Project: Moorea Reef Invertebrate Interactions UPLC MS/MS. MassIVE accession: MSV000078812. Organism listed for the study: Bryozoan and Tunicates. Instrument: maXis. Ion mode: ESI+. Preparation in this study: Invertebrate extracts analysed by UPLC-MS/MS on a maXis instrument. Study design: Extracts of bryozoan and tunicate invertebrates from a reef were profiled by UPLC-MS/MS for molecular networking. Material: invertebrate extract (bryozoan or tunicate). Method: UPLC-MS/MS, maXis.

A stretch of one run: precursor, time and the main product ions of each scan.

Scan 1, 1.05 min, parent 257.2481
253.9530=42
252.9745=36
252.9462=30
238.9361=31
236.9496=54
236.8347=44
234.9401=100
228.9282=32
218.9343=29
216.9339=52
214.9181=26
212.9399=25
206.0226=40
204.1427=40
202.9168=28
200.9296=41
198.9148=29
177.9010=57
174.9836=28
170.9657=41
168.9251=24
165.9013=24
158.9211=28
157.0137=39
134.9382=26
131.0049=30
127.9385=34
109.1022=40

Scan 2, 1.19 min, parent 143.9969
134.9729=10
133.9779=63
133.0160=38
128.0510=42
124.9715=100
122.0199=32
121.0398=56
117.0728=46
116.9652=42
116.9351=40
115.9702=55
115.0544=38
106.9663=47
102.9568=47
91.0560=39

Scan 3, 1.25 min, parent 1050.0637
949.7571=17
944.9881=26
943.9867=14
935.2307=3
844.9279=22
844.6042=17
665.5515=9
522.2563=17
198.9531=13
135.0655=19
130.0099=7
129.0512=100
127.0724=28

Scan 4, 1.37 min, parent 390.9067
366.2113=45
358.8758=35
358.3974=47
356.8740=35
355.1890=38
354.8806=72
352.8669=38
347.9356=45
347.3830=50
343.3024=38
335.1154=39
333.8567=43
329.1783=34
323.8230=48
297.2338=53
291.1342=39
276.8864=55
254.0515=55
252.8704=42
248.8758=62
246.9843=37
235.0599=47
219.1317=43
214.9154=42
150.0278=39
149.0209=100
124.9751=50
115.1099=50

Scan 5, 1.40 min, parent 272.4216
270.2086=48
269.9088=32
257.9754=47
256.8968=31
254.9162=54
252.8894=36
251.9035=42
250.9416=24
249.9375=35
248.9462=40
246.9342=33
244.9380=46
242.9126=45
239.9283=48
234.9514=100
232.9241=56
231.9507=37
226.9196=21
223.9780=30
218.8815=13
214.9141=39
198.0144=38
186.9285=41
170.9269=39
152.9409=39
149.0064=39
140.9178=21
98.9898=46

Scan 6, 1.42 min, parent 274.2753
270.9088=39
252.9271=42
248.9384=31
244.9318=31
242.9126=37
234.9566=41
230.9220=43
223.9393=43
222.9404=37
221.8873=38
221.2686=36
216.9408=31
213.9135=52
204.9850=45
194.9310=37
194.9088=31
183.1192=52
176.9573=41
176.8938=38
170.9640=33
168.9175=34
162.9380=48
161.8760=42
158.9327=43
154.9076=33
152.9507=100
145.1591=64
134.9430=83

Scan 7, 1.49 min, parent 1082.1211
1061.9517=28
954.7588=56
930.5768=21
922.0234=23
852.5878=26
792.6593=32
250.1513=21
176.9678=5
170.9892=41
162.1090=46
161.1096=81
157.0837=38
155.0214=10
145.0775=31
144.0802=100
115.0373=39

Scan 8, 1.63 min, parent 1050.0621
945.0298=38
944.0381=30
943.9723=70
943.5751=31
906.6145=23
832.6114=29
807.4545=51
770.6664=45
565.7188=5
130.0528=48
129.0536=100

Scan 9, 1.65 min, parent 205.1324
184.9675=20
179.9410=31
174.9864=34
156.9765=100
148.9432=34
140.9674=36
139.9871=30
138.9907=32
138.9603=41
133.9743=49
121.9804=36
97.9556=44

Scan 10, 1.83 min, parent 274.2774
260.9198=49
252.9623=46
244.9319=27
234.9513=54
233.1156=36
217.9359=44
216.9385=42
212.9167=87
206.9318=100
204.9253=31
198.9540=30
198.9274=39
191.9408=37
184.0356=33
177.1003=54
176.9416=34
175.0023=44
168.8737=39
168.0708=42
162.9356=45
160.9184=50
158.9249=56
150.9184=60
141.0219=35
134.9397=69
117.0644=38
116.9344=43
104.9585=48

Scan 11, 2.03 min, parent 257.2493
254.9530=32
254.8004=18
253.9597=34
252.9497=100
248.9482=54
238.9334=55
238.8934=50
236.9654=43
236.9403=79
235.9391=23
234.9394=93
232.9637=48
230.8979=36
218.9372=41
216.9256=55
212.9170=67
204.9452=37
200.9229=79
198.9141=48
186.9313=35
185.9292=43
184.0005=22
183.9142=56
178.9287=36
176.9415=47
162.9178=33
145.0082=36
118.9484=31

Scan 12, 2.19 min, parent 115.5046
106.4716=100
79.0172=10
